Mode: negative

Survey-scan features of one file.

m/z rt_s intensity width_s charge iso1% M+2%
388.078 212 1.6e2 3 - - -
755.212 214 1.0e2 3 - - -
521.208 221 6.3e1 4 - - -
508.104 222 2.4e2 2 - - -
509.115 222 5.2e1 3 - - -
351.126 223 5.0e1 3 - - -
837.182 224 8.4e1 4 - - -
223.065 224 8.1e1 3 - - -
385.118 224 5.3e1 3 - - -
739.213 225 4.2e3 3 1 33 9
839.145 225 1.7e2 3 1 38 23
838.142 225 1.6e2 3 - - -
1085.312 225 1.4e2 2 1 65 -
775.194 225 5.2e1 3 - - -
444.001 226 9.7e1 3 - - -
400.075 226 7.0e1 4 - - -
434.055 228 2.6e3 2 - - -
435.071 228 6.4e2 3 - - -
436.065 228 5.9e2 3 1 18 6
450.059 228 7.8e2 3 - - -
452.060 228 1.3e2 3 - - -
532.984 228 7.9e1 3 - - -
422.058 229 1.5e3 3 - - -
423.069 229 3.0e2 3 - - -
424.063 229 2.1e2 3 - - -
551.187 230 1.5e2 5 1 30 -
386.119 230 9.4e2 3 - - -
223.062 230 7.7e2 3 1 15 -
824.159 230 4.1e2 3 1 57 18
387.127 230 2.2e2 3 - - -
871.168 230 2.1e2 2 - - -
1210.291 230 1.8e2 3 1 87 -
206.058 230 1.6e2 4 - - -
164.049 230 1.3e2 4 - - -
265.076 230 1.3e2 3 - - -
325.098 230 1.0e2 3 - - -
771.232 230 6.1e1 2 - - -
485.039 230 4.6e1 3 - - -
116.929 230 4.6e1 8 - - -
205.049 231 9.6e2 3 - - -
530.041 231 3.7e2 4 - - -
247.062 231 3.4e2 4 - - -
531.047 231 2.4e2 4 - - -
190.028 231 2.2e2 3 - - -
769.230 231 8.7e1 4 - - -
295.086 231 6.3e1 5 - - -
756.161 231 5.0e1 3 - - -
431.198 232 1.5e2 3 - - -
468.158 233 6.7e1 3 - - -
593.152 233 4.9e1 3 - - -
231.064 233 9.9e2 2 - - -
232.075 233 1.7e2 2 - - -
525.056 235 8.7e1 4 - - -
956.154 235 8.3e1 2 - - -
876.177 235 6.5e1 3 - - -
953.141 235 6.2e1 4 - - -
478.062 236 1.8e3 4 - - -
479.065 236 1.3e3 3 - - -
873.175 236 4.1e2 4 1 38 -
509.062 236 3.6e2 3 1 25 22
493.064 236 2.4e2 4 - - -
575.987 236 2.1e2 4 1 31 -
711.126 236 1.0e2 3 - - -
1008.058 236 9.6e1 3 - - -
475.053 236 7.0e1 3 - - -
861.175 236 6.0e1 4 - - -
481.065 237 3.7e2 5 1 25 -
506.127 237 3.2e2 2 1 19 -
551.184 238 6.5e1 7 - - -
385.112 239 1.4e3 3 - - -
205.052 239 3.4e2 3 1 16 -
223.063 239 3.4e2 3 1 16 -
386.122 239 3.3e2 3 1 27 -
484.038 239 1.8e2 3 1 41 -
247.064 239 1.4e2 3 - - -
325.100 239 5.1e1 3 - - -
265.080 239 4.5e1 4 - - -
681.246 239 1.8e2 3 1 33 -
609.154 239 1.6e2 3 - - -
519.191 240 1.6e2 3 - - -
164.047 240 4.1e1 4 - - -
667.192 241 7.1e1 7 - - -
431.196 242 5.6e2 3 1 22 -
385.191 242 3.7e2 3 - - -
433.212 242 6.5e1 4 - - -
153.094 242 6.4e1 3 - - -
223.137 242 5.7e1 2 - - -
161.048 242 5.5e1 4 - - -
352.108 242 8.7e1 3 - - -
193.055 242 6.2e1 4 - - -
389.131 243 9.3e1 8 - - -
369.090 243 1.1e2 3 - - -
137.011 246 4.9e1 76 - - -
755.210 247 8.7e1 4 - - -
1341.365 249 6.7e1 5 1 76 -
648.172 249 9.2e1 4 1 34 -
825.256 249 5.9e1 5 1 57 -
460.134 250 6.3e1 3 - - -
369.091 250 5.5e1 2 - - -
513.217 252 9.2e1 3 - - -
